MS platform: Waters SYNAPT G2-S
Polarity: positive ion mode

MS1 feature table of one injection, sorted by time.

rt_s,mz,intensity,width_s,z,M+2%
763,189.945,1.2e2,12,-,-
763,180.946,1.0e2,13,-,-
763,135.117,8.8e1,29,-,-
764,226.893,3.2e2,5,-,-
764,258.885,2.9e2,11,-,-
764,173.078,1.6e2,39,-,-
764,136.953,1.5e2,30,-,-
764,269.916,1.5e2,7,-,-
764,210.950,1.3e2,7,-,-
764,250.859,1.2e2,7,-,-
765,302.820,2.8e2,26,-,-
765,118.943,2.0e2,25,-,-
765,190.964,1.6e2,7,-,-
765,217.870,1.4e2,10,-,-
765,252.874,1.1e2,15,-,-
766,134.060,1.5e2,6,-,-
766,265.252,1.3e2,8,-,-
767,445.118,1.2e2,7,-,-
768,213.889,4.1e2,10,-,-
768,285.872,3.0e2,40,-,-
768,200.974,2.8e2,6,-,-
768,246.902,2.4e2,39,-,-
768,202.939,2.3e2,27,-,-
768,170.963,2.3e2,39,-,-
768,186.966,2.0e2,7,-,-
768,259.871,1.7e2,25,-,-
768,186.899,1.7e2,24,-,-
768,100.112,1.7e2,8,-,-
768,254.866,1.7e2,18,-,-
768,262.893,1.6e2,15,-,-
768,220.906,1.5e2,27,-,-
768,164.931,1.5e2,17,-,-
768,266.873,1.5e2,21,-,-
768,256.897,1.4e2,13,-,-
768,290.852,1.4e2,13,-,-
768,156.961,1.4e2,14,-,-
768,276.896,1.3e2,11,-,-
768,164.128,1.2e2,27,-,-
768,157.975,8.7e1,8,-,-
770,204.946,2.1e2,23,-,-
770,290.887,2.0e2,15,-,-
770,194.954,1.8e2,40,-,-
770,259.892,1.7e2,31,-,-
770,172.952,1.7e2,27,-,-
770,130.159,1.6e2,45,-,-
770,268.978,8.8e1,7,-,-
771,355.069,3.7e2,10,-,-
771,266.887,1.6e2,14,-,-
772,297.081,3.6e2,9,-,-
772,209.009,1.6e2,16,-,-
772,224.064,1.5e2,7,-,-
772,253.141,9.5e1,7,-,-
772,201.163,8.1e1,7,-,-
773,292.863,1.4e2,5,-,-
773,292.872,9.5e1,13,-,-
774,203.903,2.4e2,16,-,-
774,134.974,2.2e2,15,-,-
774,212.936,1.5e2,7,-,-
774,189.864,1.2e2,10,-,-
774,200.877,1.1e2,17,-,-
774,331.877,1.0e2,13,-,-
774,176.946,8.5e1,8,-,-
775,194.117,4.0e2,17,-,-
775,262.877,2.7e2,19,-,-
775,298.834,2.6e2,11,-,-
775,174.985,2.4e2,27,-,-
775,170.989,2.1e2,31,-,-
775,138.965,1.8e2,30,-,-
775,148.977,1.8e2,9,-,-
775,236.833,1.8e2,13,-,-
775,250.858,1.7e2,7,-,-
775,185.005,1.3e2,10,-,-
775,152.980,1.2e2,27,-,-
775,235.871,1.1e2,8,-,-
775,216.922,1.1e2,8,-,-
775,138.971,9.6e1,8,-,-
775,392.288,9.3e1,7,-,-
775,306.885,8.7e1,9,-,-
776,280.872,2.9e2,14,-,-
776,189.000,2.4e2,36,-,-
776,220.935,2.2e2,8,-,-
776,156.974,2.0e2,20,-,-
776,287.887,2.0e2,8,-,-
776,298.845,1.7e2,11,-,-
776,303.882,1.5e2,12,-,-
776,200.981,1.5e2,11,-,-
776,197.891,1.5e2,18,-,-
776,192.911,1.4e2,7,-,-
776,260.880,1.3e2,19,-,-
776,157.044,1.3e2,10,-,-
776,244.934,1.0e2,8,-,-
776,225.129,9.9e1,9,-,-
777,220.111,1.9e2,13,-,-
777,221.153,1.1e2,13,-,-
778,174.932,1.1e2,16,-,-
778,320.861,9.6e1,15,-,-
779,129.979,2.4e2,24,-,-
779,275.887,2.2e2,14,-,-
779,274.861,1.6e2,21,-,-
779,176.914,1.5e2,7,-,-
779,194.941,1.2e2,13,-,-
779,265.874,1.1e2,8,-,-
779,160.970,1.0e2,11,-,-
779,152.930,9.9e1,7,-,-
779,276.855,9.1e1,7,-,-
779,212.950,8.2e1,10,-,-
780,184.969,3.9e2,9,-,-
780,284.892,3.8e2,14,-,-
780,245.865,3.2e2,13,-,-
780,166.958,2.1e2,8,-,-
780,219.871,2.0e2,7,-,-
780,208.912,1.9e2,24,-,-
780,294.846,1.8e2,12,-,-
780,190.964,1.7e2,4,-,-
780,221.935,1.6e2,8,-,-
780,238.883,1.2e2,9,-,-
780,274.856,1.1e2,9,-,-
780,336.802,8.8e1,8,-,-
780,195.874,8.8e1,12,-,-
781,274.878,1.8e2,8,-,-
781,220.867,1.5e2,7,-,-
781,276.892,1.3e2,16,-,-
781,237.220,9.0e1,12,-,-
782,225.042,2.9e2,13,-,-
782,131.085,2.3e2,6,-,-
782,235.169,2.1e2,55,-,-
782,207.032,1.3e2,11,-,-
782,203.179,1.1e2,8,-,-
783,299.293,4.2e2,9,-,-
783,293.108,2.6e2,6,-,-
783,356.069,2.0e2,7,-,-
783,283.031,1.7e2,12,-,-
783,171.098,1.4e2,12,-,-
783,220.112,1.2e2,13,-,-
783,117.069,1.1e2,7,-,-
783,221.131,8.7e1,8,-,-
784,139.987,2.3e2,10,-,-
784,194.925,2.3e2,14,-,-
784,144.868,1.7e2,16,-,-
784,156.962,1.4e2,17,-,-
784,176.948,1.3e2,12,-,-
784,177.864,1.3e2,10,-,-
784,203.143,9.5e1,7,-,-
784,159.945,9.3e1,14,-,-
784,180.066,8.5e1,8,-,-
786,118.942,3.2e2,18,-,-
786,191.916,1.7e2,16,-,-
786,190.945,1.6e2,14,-,-
786,290.853,1.2e2,10,-,-
786,146.906,9.5e1,10,-,-
787,283.050,1.8e2,9,-,-
787,202.077,8.6e1,7,-,-
788,178.130,3.8e2,7,-,-
788,121.065,1.8e2,13,-,-
788,272.266,1.6e2,11,-,-
788,300.297,1.5e2,7,-,-
788,300.060,1.3e2,12,-,-
788,277.077,1.1e2,7,-,-
788,269.225,1.1e2,11,-,-
788,287.272,1.1e2,10,-,-
788,105.070,1.1e2,7,-,-
788,187.148,9.9e1,7,-,-
789,117.959,1.3e2,21,-,-
789,306.883,1.2e2,7,-,-
790,292.888,1.6e2,13,-,-
790,204.888,1.5e2,7,-,-
790,219.867,1.3e2,11,-,-
790,192.910,1.2e2,19,-,-
790,133.974,1.2e2,9,-,-
790,379.015,1.0e2,8,-,-
790,225.132,9.9e1,6,-,-
791,192.961,3.8e2,15,-,-
791,202.894,3.7e2,20,-,-
791,198.984,3.2e2,25,-,-
791,298.835,2.4e2,8,-,-
791,170.976,2.4e2,20,-,-
791,194.953,2.1e2,16,-,-
791,150.968,1.9e2,42,-,-
791,263.874,1.7e2,11,-,-
791,141.935,1.7e2,45,-,-
791,190.963,1.6e2,7,-,-
791,234.951,1.5e2,11,-,-
791,180.920,1.2e2,13,-,-
791,176.914,1.1e2,17,-,-
791,141.983,1.1e2,14,-,-
791,247.943,1.1e2,11,-,-
791,179.910,1.0e2,7,-,-
791,250.894,9.3e1,17,-,-
792,276.875,2.5e2,10,-,-
792,290.887,2.2e2,22,-,-
792,102.948,1.4e2,32,-,-
792,240.890,1.3e2,12,-,-
792,279.836,1.1e2,8,-,-
792,300.894,1.0e2,9,-,-
792,288.887,1.0e2,9,-,-
792,266.866,9.9e1,9,-,-
792,140.953,9.1e1,10,-,-
793,371.100,4.3e2,17,-,-
795,134.974,3.2e2,16,-,-
795,196.883,1.3e2,8,-,-
795,178.920,1.3e2,9,-,-
795,221.153,9.3e1,12,-,-
795,141.069,9.0e1,7,-,-
795,270.883,8.5e1,6,-,-
796,217.103,2.4e2,32,-,-
796,174.900,2.3e2,47,-,-
796,174.951,2.0e2,30,-,-
796,156.975,1.9e2,20,-,-
796,274.880,1.9e2,17,-,-
796,236.834,1.9e2,7,-,-
796,250.160,1.6e2,7,-,-
796,262.878,1.6e2,11,-,-
796,209.929,1.5e2,8,-,-
796,306.839,1.5e2,8,-,-
796,226.923,1.3e2,11,-,-
796,160.972,1.3e2,20,-,-
796,264.913,1.3e2,7,-,-
796,156.889,1.2e2,7,-,-
796,256.851,1.2e2,12,-,-
796,280.888,8.5e1,13,-,-
797,200.951,2.7e2,13,-,-
797,197.921,2.5e2,8,-,-
797,228.892,2.4e2,12,-,-
797,254.867,2.0e2,13,-,-
797,158.040,1.9e2,7,-,-
797,216.872,1.7e2,19,-,-
797,276.899,1.6e2,24,-,-
797,136.953,1.3e2,7,-,-
797,132.975,1.2e2,11,-,-
799,282.051,4.3e2,11,-,-
799,265.253,1.9e2,8,-,-
799,235.169,1.9e2,23,-,-
799,207.032,1.4e2,12,-,-
799,172.152,1.1e2,29,-,-
799,215.199,8.6e1,7,-,-
800,251.121,2.2e2,29,-,-
800,205.158,1.4e2,6,-,-
800,283.029,1.3e2,7,-,-
800,373.100,9.6e1,7,-,-
801,276.870,2.2e2,13,-,-
801,258.883,1.8e2,7,-,-
801,186.898,1.1e2,17,-,-
801,152.980,1.1e2,22,-,-
802,276.894,2.1e2,15,-,-
802,194.941,1.8e2,17,-,-
802,266.875,1.6e2,29,-,-
802,292.868,1.4e2,30,-,-
802,284.866,1.2e2,11,-,-
802,235.872,1.2e2,8,-,-
804,173.132,2.2e2,13,-,-
804,391.286,1.4e2,9,-,-
805,213.160,1.9e2,17,-,-
805,209.012,1.5e2,8,-,-
805,117.069,1.3e2,12,-,-
805,132.045,1.2e2,8,-,-
806,116.963,3.2e2,7,-,-
806,278.889,3.0e2,8,-,-
806,128.894,9.0e1,7,-,-
807,210.935,3.9e2,30,-,-
807,150.112,3.4e2,8,-,-
807,174.972,2.5e2,39,-,-
807,275.889,2.4e2,11,-,-
807,170.989,2.1e2,14,-,-
807,175.918,1.7e2,5,-,-
807,262.861,1.7e2,11,-,-
807,164.128,1.6e2,7,-,-
807,195.931,1.6e2,10,-,-
807,258.863,1.6e2,22,-,-
807,230.868,1.5e2,7,-,-
807,192.979,1.4e2,19,-,-
808,152.953,3.3e2,22,-,-
808,282.884,2.6e2,9,-,-
808,198.909,2.5e2,19,-,-
808,220.867,2.2e2,7,-,-
808,188.999,2.1e2,16,-,-
808,285.871,2.0e2,9,-,-
808,130.158,1.6e2,7,-,-
808,156.962,1.5e2,8,-,-
808,172.953,1.4e2,24,-,-
808,177.864,9.0e1,7,-,-
809,246.903,2.2e2,10,-,-
809,194.926,1.8e2,20,-,-
809,213.936,1.1e2,7,-,-
810,257.247,3.3e2,6,-,-
810,205.158,1.6e2,8,-,-
811,299.293,4.0e2,11,-,-
811,282.222,1.6e2,8,-,-
811,207.031,1.6e2,8,-,-
811,134.060,1.4e2,7,-,-
811,267.267,1.2e2,7,-,-
811,145.101,1.2e2,7,-,-
812,197.923,2.8e2,14,-,-
812,226.893,2.5e2,11,-,-
812,174.985,2.3e2,24,-,-
812,132.976,1.9e2,7,-,-
812,104.963,1.8e2,16,-,-
812,214.915,1.8e2,18,-,-
812,141.072,1.5e2,21,-,-
812,413.265,1.5e2,42,-,-
812,157.045,1.5e2,8,-,-
812,240.888,1.4e2,12,-,-
812,189.945,1.3e2,27,-,-
812,188.936,8.2e1,8,-,-
814,282.881,3.3e2,14,-,-
814,220.937,2.7e2,5,-,-
814,217.869,1.9e2,19,-,-
814,276.874,1.5e2,12,-,-
814,256.896,1.5e2,7,-,-
814,236.833,1.4e2,8,-,-
814,294.848,1.4e2,6,-,-
814,114.957,1.1e2,11,-,-
815,225.042,1.6e2,7,-,-
816,283.048,2.5e2,29,-,-
816,220.112,1.8e2,17,-,-
816,187.148,1.5e2,7,-,-
816,445.119,1.5e2,7,-,-
816,148.040,1.4e2,7,-,-
816,356.067,1.0e2,7,-,-
816,215.179,9.6e1,8,-,-
816,255.209,8.4e1,7,-,-
817,116.963,3.1e2,8,-,-
817,291.884,8.4e1,14,-,-
818,275.888,2.2e2,19,-,-
818,216.871,1.7e2,17,-,-
818,204.890,1.2e2,14,-,-
818,180.975,1.2e2,10,-,-
818,159.946,1.2e2,13,-,-
819,236.877,3.7e2,11,-,-
819,152.904,3.1e2,8,-,-
819,182.190,2.7e2,12,-,-
819,254.866,2.6e2,14,-,-
819,284.894,2.6e2,13,-,-
819,208.913,2.4e2,14,-,-
819,154.941,2.0e2,50,-,-
819,262.877,2.0e2,18,-,-
819,302.824,2.0e2,9,-,-
819,302.078,1.3e2,7,-,-
819,149.953,1.2e2,7,-,-
819,208.956,1.2e2,8,-,-
819,318.051,1.2e2,27,-,-
819,200.980,9.7e1,9,-,-
819,265.875,9.1e1,10,-,-
820,282.882,4.4e2,15,-,-
820,139.050,1.9e2,16,-,-
820,295.845,1.6e2,7,-,-
820,132.975,1.5e2,7,-,-
820,258.853,1.3e2,7,-,-
820,188.906,1.2e2,15,-,-
820,300.873,1.2e2,12,-,-
820,160.916,1.2e2,15,-,-
822,145.100,1.6e2,16,-,-
822,189.865,1.1e2,8,-,-
822,197.892,8.8e1,9,-,-
823,725.881,3.4e2,6,-,-
823,195.929,2.4e2,9,-,-
823,270.886,2.0e2,14,-,-
823,314.855,2.0e2,13,-,-
823,217.861,1.8e2,12,-,-
823,175.919,1.7e2,22,-,-
823,285.873,1.7e2,12,-,-
823,186.966,1.7e2,19,-,-
823,303.882,1.5e2,7,-,-
823,226.875,1.0e2,19,-,-
824,118.967,4.3e2,15,-,-
824,290.889,2.9e2,11,-,-
824,726.217,2.0e2,11,-,-
824,281.883,1.9e2,21,3,-
824,144.958,1.7e2,30,-,-
824,157.974,1.6e2,16,-,-
824,143.959,1.5e2,12,-,-
824,121.040,1.5e2,7,-,-
824,172.952,1.3e2,7,-,-
824,254.891,1.3e2,9,-,-
824,232.074,1.1e2,11,-,-
825,302.820,2.0e2,29,-,-
826,371.099,1.3e2,15,-,-
827,391.282,2.2e2,32,-,-
827,175.072,1.0e2,7,-,-
828,757.205,4.0e2,10,1,-
828,725.551,3.9e2,7,-,-
828,685.166,3.0e2,9,3,-
828,216.099,2.9e2,9,-,-
828,300.897,1.9e2,15,-,-
828,152.057,1.6e2,12,-,-
828,210.113,1.6e2,14,-,-
828,946.218,1.5e2,8,-,-
828,298.833,1.5e2,17,-,-
828,229.974,1.2e2,11,-,-
828,173.986,1.0e2,7,-,-
828,671.537,9.5e1,9,-,-
828,140.975,9.4e1,6,-,-
828,223.146,8.4e1,9,-,-
830,200.972,3.6e2,54,-,-
830,192.138,2.4e2,9,-,-
830,194.931,2.0e2,10,-,-
830,256.854,1.9e2,14,-,-
831,235.169,1.5e2,34,-,-
831,138.085,1.4e2,7,-,-
831,205.157,1.4e2,12,-,-
831,173.132,1.2e2,11,-,-
